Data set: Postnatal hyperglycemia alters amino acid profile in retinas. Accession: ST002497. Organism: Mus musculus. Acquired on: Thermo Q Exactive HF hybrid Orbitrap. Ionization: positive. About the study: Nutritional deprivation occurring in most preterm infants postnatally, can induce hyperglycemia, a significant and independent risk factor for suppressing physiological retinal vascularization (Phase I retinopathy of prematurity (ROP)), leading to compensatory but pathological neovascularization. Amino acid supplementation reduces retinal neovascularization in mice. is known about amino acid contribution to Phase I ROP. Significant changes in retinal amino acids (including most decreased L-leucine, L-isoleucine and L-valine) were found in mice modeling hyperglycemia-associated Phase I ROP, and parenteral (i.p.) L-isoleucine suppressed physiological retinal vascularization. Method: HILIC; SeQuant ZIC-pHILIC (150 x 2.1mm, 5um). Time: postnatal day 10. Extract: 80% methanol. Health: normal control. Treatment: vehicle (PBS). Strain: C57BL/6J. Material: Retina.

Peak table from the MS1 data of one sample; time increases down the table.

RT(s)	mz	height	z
450	199.091	6.4e4	-
450	827.232	5.7e4	-
451	204.333	2.5e5	-
451	126.055	1.4e5	-
451	279.251	7.4e4	-
453	76.076	3.9e5	-
453	203.966	2.4e5	-
453	204.182	1.6e5	-
453	279.254	1.2e5	-
453	172.080	6.9e4	-
456	206.102	3.9e5	-
456	628.324	1.3e5	-
456	130.077	1.1e5	-
457	388.135	2.5e5	-
457	163.073	2.2e5	-
457	203.319	2.1e5	-
457	144.065	2.0e5	-
457	198.196	2.0e5	-
457	186.112	1.5e5	-
457	160.062	1.3e5	-
457	461.620	1.3e5	-
457	904.776	1.0e5	-
457	164.083	1.0e5	-
457	157.078	1.0e5	-
457	100.530	9.8e4	-
457	115.405	7.6e4	-
457	69.813	6.8e4	-
458	203.323	1.7e5	-
458	268.846	1.4e5	-
458	194.084	1.3e5	-
458	102.091	9.0e4	-
458	117.103	7.2e4	-
458	115.405	6.3e4	-
460	300.120	3.4e5	-
460	233.113	3.2e5	-
460	203.911	2.3e5	-
460	480.176	2.1e5	-
460	94.040	1.6e5	-
460	353.431	1.4e5	-
460	130.023	1.2e5	-
460	628.319	1.1e5	-
460	84.081	7.6e4	-
460	545.155	7.4e4	-
460	174.076	7.0e4	-
460	78.267	6.6e4	-
460	88.357	5.8e4	-
461	119.035	3.6e5	-
461	373.061	1.8e5	-
461	186.937	1.0e5	-
461	133.842	9.9e4	-
461	439.193	9.4e4	-
461	226.194	9.3e4	-
461	88.356	9.0e4	-
461	81.045	6.6e4	-
462	168.090	3.7e5	-
462	160.097	1.7e5	-
462	269.327	1.3e5	-
462	408.203	1.1e5	-
462	106.087	9.2e4	-
462	373.164	8.2e4	-
464	314.145	3.2e5	-
464	380.131	2.0e5	-
464	168.077	1.1e5	-
464	184.058	8.6e4	-
464	157.079	7.2e4	-
466	321.202	3.2e5	-
466	461.625	9.5e4	-
466	904.788	8.1e4	-
466	86.111	7.8e4	-
466	138.030	7.6e4	-
466	80.050	6.1e4	-
467	100.076	9.3e4	-
467	69.813	6.2e4	-
467	78.268	4.8e4	-
469	356.156	3.0e5	-
469	575.125	2.7e5	-
469	180.146	1.3e5	-
469	343.190	1.2e5	-
469	581.133	9.8e4	-
469	479.150	8.7e4	-
470	138.116	4.2e5	-
470	69.071	1.5e5	-
470	129.066	1.2e5	-
470	268.140	8.4e4	-
470	236.113	7.1e4	-
470	100.531	6.0e4	-
470	117.733	5.1e4	-
471	320.181	1.8e5	-
471	248.078	1.6e5	-
471	218.139	1.2e5	-
471	292.067	1.2e5	-
471	91.107	9.9e4	-
471	408.149	8.6e4	-
471	147.076	7.0e4	-
471	112.087	4.8e4	-
472	235.165	3.6e5	-
472	159.027	1.6e5	-
472	218.138	1.5e5	-
472	227.139	1.1e5	-
472	117.735	7.1e4	-
472	327.199	6.9e4	-
472	118.440	6.1e4	-
474	132.130	4.1e5	-
474	132.075	3.9e5	-
474	130.086	3.8e5	-
474	172.060	2.9e5	-
474	502.158	2.7e5	1
474	257.147	2.2e5	-
474	211.069	2.1e5	-
474	313.052	1.9e5	-
474	88.091	1.7e5	-
474	269.010	1.6e5	-
474	139.149	1.6e5	-
474	88.062	1.6e5	-
474	86.112	1.2e5	-
474	117.732	1.1e5	-
474	86.083	1.0e5	-
474	390.150	8.4e4	-
475	118.016	3.9e5	-
475	474.181	2.7e5	-
475	127.073	1.5e5	-
475	150.024	1.5e5	-
475	118.442	1.0e5	-
475	70.066	8.9e4	-
475	123.040	8.7e4	-
475	291.160	8.2e4	-
475	427.108	7.1e4	-
475	397.182	4.4e4	-
475	336.176	3.9e4	-
477	201.087	2.6e5	-
477	248.220	1.9e5	-
477	153.071	3.8e4	-
479	175.071	1.3e5	-
479	85.029	7.1e4	-
479	424.153	6.3e4	-
479	393.176	4.8e4	-
479	174.124	4.6e4	-
479	279.159	4.5e4	-
479	371.192	3.6e4	-
480	129.102	3.7e5	-
480	194.022	1.6e5	-
480	495.160	1.2e5	1
480	193.095	8.6e4	-
480	367.197	5.4e4	-
480	420.093	4.7e4	-
480	228.232	4.6e4	-
480	258.108	4.6e4	-
480	460.148	4.4e4	-
480	517.141	3.8e4	-
482	133.059	1.8e5	-
482	139.080	1.3e5	-
482	227.064	1.1e5	-
482	134.031	1.0e5	-
482	140.068	9.5e4	-
482	212.151	8.7e4	-
482	149.991	8.5e4	-
482	192.024	7.7e4	-
482	191.084	6.2e4	-
482	475.133	6.0e4	-
482	339.345	4.8e4	-
482	286.096	4.5e4	-
482	341.135	4.5e4	-
482	213.093	4.1e4	-
482	138.078	3.5e4	-
482	252.109	3.3e4	-
483	243.053	3.4e5	-
483	87.027	2.3e5	-
483	121.040	1.8e5	-
483	361.146	1.3e5	-
483	93.045	8.5e4	-
483	601.334	7.8e4	-
483	158.076	7.1e4	-
483	228.035	6.2e4	-
483	236.073	5.6e4	-
483	91.040	5.3e4	-
483	140.047	5.2e4	-
483	146.027	5.0e4	-
483	354.132	4.7e4	-
483	88.040	4.6e4	-
483	367.159	4.5e4	-
483	200.036	4.4e4	-
483	453.151	3.8e4	-
483	145.084	3.8e4	-
483	180.044	3.4e4	-
483	84.057	3.3e4	-
485	205.043	3.8e5	1
485	151.055	2.7e5	-
485	133.004	1.7e5	-
485	188.023	1.7e5	-
485	157.071	1.5e5	-
485	170.970	1.4e5	-
485	172.040	1.3e5	-
485	155.075	1.3e5	-
485	139.020	1.2e5	-
485	140.044	1.0e5	-
485	283.074	4.8e4	-
485	138.019	3.2e4	-
486	170.060	1.7e5	-
486	176.128	7.3e4	-
486	161.092	7.2e4	-
486	157.079	7.1e4	-
486	246.123	4.6e4	-
486	174.128	4.3e4	-
486	105.001	3.7e4	-
488	118.066	3.9e5	1
488	152.062	3.6e5	-
488	132.081	3.3e5	1
488	156.107	2.7e5	-
488	150.158	2.1e5	-
488	149.958	1.6e5	-
488	107.066	1.5e5	-
488	354.148	9.6e4	-
488	143.073	8.5e4	-
488	218.113	8.4e4	-
488	130.065	8.2e4	-
488	142.065	5.7e4	-
488	189.067	5.5e4	-
488	149.959	5.3e4	-
488	157.065	4.6e4	-
488	376.130	4.5e4	-
488	74.061	4.4e4	-
488	155.965	4.0e4	-
488	303.216	3.9e4	-
488	104.073	3.7e4	-
488	105.037	3.5e4	-
488	108.048	3.5e4	-
488	115.054	3.3e4	-
488	133.115	3.3e4	-
488	111.060	3.1e4	-
488	74.024	3.1e4	-
488	261.121	3.1e4	-
488	397.041	3.0e4	-
489	206.094	2.3e5	-
489	416.185	2.1e5	1
489	160.108	1.9e5	-
489	431.169	1.8e5	1
489	156.038	1.6e5	-
489	133.005	8.9e4	-
489	105.043	8.1e4	-
489	301.170	7.7e4	2
489	253.006	7.3e4	-
489	139.021	7.1e4	-
489	212.040	5.9e4	-
489	160.076	5.3e4	-
489	230.095	5.2e4	-
489	244.056	5.2e4	-
489	117.058	5.0e4	-
489	317.110	4.3e4	-
489	83.075	3.3e4	-
489	145.014	3.2e4	-
489	255.005	3.1e4	-
490	205.045	3.6e5	1
490	157.078	6.9e4	-
490	143.034	6.7e4	-
490	332.163	4.9e4	-
490	91.055	4.3e4	-
490	202.180	3.9e4	-
490	327.166	3.6e4	-
492	191.055	3.4e5	-
492	261.144	2.7e5	1
492	295.129	2.2e5	1
492	250.051	8.4e4	-
492	209.018	7.4e4	-
492	876.320	5.4e4	-
492	875.918	5.3e4	-
492	283.126	4.6e4	-
492	481.152	4.5e4	-
492	174.112	3.4e4	-
492	194.117	3.3e4	-
493	228.098	1.3e5	-
493	120.066	1.1e5	-
493	248.095	7.7e4	-
493	113.000	6.0e4	-
493	144.950	3.3e4	-
494	174.149	3.2e5	1
494	448.183	1.8e5	1
494	534.156	1.5e5	1
494	100.051	1.3e5	-
494	187.036	1.2e5	-
494	235.080	8.8e4	-
494	138.025	6.2e4	-
494	160.060	3.7e4	-
494	103.956	3.6e4	-
494	157.025	3.2e4	-
496	470.164	9.2e4	1
496	275.160	8.6e4	-
496	167.090	3.9e4	-
497	477.163	2.5e5	1
497	111.056	2.4e5	-
497	239.139	1.9e5	-
497	227.114	1.1e5	-
497	512.174	1.1e5	1
497	492.146	7.2e4	-
497	105.030	4.5e4	-
497	343.136	4.3e4	-
497	245.230	4.0e4	-
497	110.072	3.5e4	-
497	170.975	3.4e4	-
497	148.993	3.2e4	-
499	282.048	2.7e5	1
499	233.915	1.4e5	-
499	199.063	6.6e4	-
499	352.124	4.4e4	-
499	191.102	3.3e4	-
499	237.911	3.3e4	-
499	105.004	3.1e4	-
499	380.131	3.0e4	-
500	173.042	7.2e4	-
502	112.030	2.0e5	1
502	244.025	1.9e5	1
502	138.026	6.5e4	-
502	267.071	4.4e4	-
502	367.143	3.6e4	-
502	591.153	3.6e4	-
502	157.026	3.3e4	-
503	120.102	3.4e5	-
503	288.056	2.8e5	1
503	112.073	2.0e5	-
503	244.163	1.8e5	-
503	455.181	1.5e5	1
503	348.066	8.8e4	-
503	177.069	4.9e4	-
503	392.079	3.3e4	-
504	246.158	5.2e4	-
506	113.048	1.9e5	-
506	197.004	6.6e4	-
506	94.041	5.6e4	-
506	95.025	4.9e4	-
506	487.372	4.4e4	-
506	266.152	4.1e4	-
506	304.175	3.9e4	-
506	486.980	3.7e4	-
506	175.023	3.7e4	-
506	160.043	3.6e4	-
506	265.995	3.5e4	-
507	114.092	2.5e5	-
507	152.022	2.2e5	-
507	194.048	2.2e5	-
507	245.090	2.2e5	-
507	192.050	2.0e5	-
507	128.954	1.9e5	-
507	130.061	4.4e4	-
507	418.108	4.3e4	-
508	267.058	2.8e5	1
508	127.123	1.2e5	-
508	133.105	6.4e4	-
508	510.145	4.1e4	-
508	122.026	4.0e4	-
508	197.059	3.4e4	-
508	213.094	3.1e4	-
510	224.113	1.6e5	1
510	356.146	9.8e4	1
510	205.118	6.8e4	-
510	396.139	5.6e4	-
510	210.061	4.7e4	-
510	147.984	4.3e4	-
510	439.107	4.0e4	-
511	173.998	7.6e4	-
511	289.040	4.2e4	-
514	194.102	4.6e4	-
515	245.076	1.3e5	-
515	786.165	6.9e4	1
515	268.085	3.3e4	-
517	217.068	1.6e5	-
517	175.036	1.5e5	-
517	341.062	1.2e5	-
517	164.067	7.3e4	-
517	149.024	4.0e4	-
517	368.117	3.6e4	-
517	127.025	3.2e4	-
517	104.107	3.1e4	-
517	324.981	3.1e4	-
518	215.065	4.1e5	-
518	158.045	2.0e5	-
518	347.070	1.9e5	-
518	81.045	1.8e5	-
518	238.074	1.7e5	1
518	560.120	1.6e5	1
518	257.124	1.2e5	-
518	430.157	1.2e5	1
518	304.103	1.1e5	-
518	193.083	9.7e4	-
518	255.005	6.2e4	-
518	493.053	5.8e4	-
518	197.053	5.7e4	-
518	212.112	4.9e4	-
518	238.099	3.7e4	-
519	153.041	4.0e5	1
519	197.114	2.6e5	1
519	299.146	1.1e5	-
519	124.100	1.0e5	-
519	203.139	9.8e4	-
519	454.155	8.9e4	1
519	218.002	8.6e4	-
519	363.144	8.5e4	-
519	122.072	6.4e4	-
519	188.128	5.0e4	-
519	218.154	3.6e4	-
519	109.051	3.2e4	-
519	104.032	3.1e4	-
